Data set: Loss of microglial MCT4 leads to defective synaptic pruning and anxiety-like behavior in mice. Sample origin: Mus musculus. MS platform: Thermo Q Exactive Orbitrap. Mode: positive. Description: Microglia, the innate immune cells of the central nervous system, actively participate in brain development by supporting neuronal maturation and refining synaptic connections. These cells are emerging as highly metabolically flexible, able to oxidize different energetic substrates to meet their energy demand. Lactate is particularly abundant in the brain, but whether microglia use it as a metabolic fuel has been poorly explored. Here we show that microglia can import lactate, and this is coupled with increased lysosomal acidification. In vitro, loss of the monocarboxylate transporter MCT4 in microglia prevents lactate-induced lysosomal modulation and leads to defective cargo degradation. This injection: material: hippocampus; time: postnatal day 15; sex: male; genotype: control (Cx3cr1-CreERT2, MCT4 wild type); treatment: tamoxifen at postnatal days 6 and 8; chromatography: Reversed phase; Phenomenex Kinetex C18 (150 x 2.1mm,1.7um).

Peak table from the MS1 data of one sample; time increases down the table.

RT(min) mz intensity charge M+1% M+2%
0.57 65.575 6.4e4 - - -
0.57 331.915 6.1e4 - - -
0.57 326.920 5.9e4 - - -
0.57 135.970 5.1e4 - - -
0.57 98.961 4.6e4 - - -
0.57 187.964 4.5e4 - - -
0.57 359.818 4.2e4 - - -
0.57 131.082 3.6e4 - - -
0.57 259.894 3.6e4 - - -
0.57 208.087 3.4e5 - - -
0.57 88.509 3.2e5 - - -
0.57 72.937 2.8e5 - - -
0.57 210.085 1.8e5 - - -
0.57 202.228 1.7e5 - - -
0.57 160.181 1.0e5 - - -
0.58 79.520 2.4e5 - - -
0.58 122.521 1.4e5 - - -
0.58 81.014 1.4e5 - - -
0.58 158.973 1.2e5 - - -
0.59 103.050 6.0e5 - - -
0.59 120.033 5.4e5 - - -
0.59 273.949 5.3e5 1 16 -
0.59 72.028 4.1e5 - - -
0.59 71.530 3.7e5 - - -
0.59 181.988 3.4e5 - - -
0.59 156.014 3.2e5 - - -
0.59 149.598 2.4e5 - - -
0.59 70.514 2.4e5 - - -
0.59 179.991 2.3e5 - - -
0.59 248.901 2.0e5 - - -
0.59 162.967 1.6e5 - - -
0.59 144.957 1.6e5 - - -
0.59 80.034 1.5e5 - - -
0.59 230.890 1.5e5 - - -
0.59 90.007 1.2e5 - - -
0.59 118.968 1.2e5 - - -
0.59 103.548 9.0e4 - - -
0.60 105.003 7.3e5 - - -
0.60 84.038 6.1e5 - - -
0.60 119.036 4.6e5 - - -
0.60 86.993 4.6e5 - - -
0.60 216.951 4.6e5 - - -
0.60 165.051 3.5e5 - - -
0.60 139.528 3.4e5 - - -
0.60 91.025 3.0e5 - - -
0.60 244.947 2.5e5 - - -
0.60 142.035 2.3e5 - - -
0.60 353.947 2.2e5 - - -
0.60 180.062 2.2e5 - - -
0.60 96.535 2.1e5 - - -
0.60 138.511 2.1e5 - - -
0.60 198.940 1.9e5 - - -
0.60 68.982 1.9e5 - - -
0.60 182.962 1.8e5 - - -
0.60 309.974 1.6e5 - - -
0.60 299.964 1.5e5 - - -
0.60 232.923 1.4e5 - - -
0.60 291.976 1.3e5 - - -
0.60 298.187 1.3e5 - - -
0.60 341.925 1.2e5 - - -
0.60 106.038 1.2e5 - - -
0.60 168.010 1.2e5 - - -
0.60 143.011 1.1e5 - - -
0.60 165.513 9.8e4 - - -
0.60 182.033 9.6e4 - - -
0.60 170.041 9.5e4 - - -
0.60 161.970 9.4e4 - - -
0.60 66.019 8.9e4 - - -
0.60 112.519 7.7e4 - - -
0.60 165.067 7.1e5 - - -
0.60 218.984 7.0e5 - - -
0.60 184.986 6.8e5 - - -
0.60 203.007 6.4e5 - - -
0.60 92.522 6.0e5 - - -
0.60 102.533 5.5e5 - - -
0.60 185.984 5.5e5 - - -
0.60 208.039 5.5e5 - - -
0.60 192.976 5.2e5 - - -
0.60 114.558 4.9e5 - - -
0.60 312.943 4.1e5 - - -
0.60 194.975 3.6e5 - - -
0.60 171.006 3.5e5 - - -
0.60 207.986 3.1e5 - - -
0.60 185.023 3.1e5 - - -
0.60 147.516 2.7e5 - - -
0.60 255.944 2.7e5 - - -
0.60 215.994 2.3e5 - - -
0.60 146.497 2.3e5 - - -
0.60 65.011 2.1e5 - - -
0.60 157.046 2.1e5 - - -
0.60 109.076 1.9e5 - - -
0.60 92.043 1.6e5 - - -
0.60 234.961 1.6e5 - - -
0.60 155.502 1.5e5 - - -
0.60 232.928 1.5e5 - - -
0.60 155.013 1.4e5 - - -
0.60 147.990 1.4e5 - - -
0.60 121.958 1.3e5 - - -
0.60 385.897 1.3e5 - - -
0.60 316.987 1.3e5 - - -
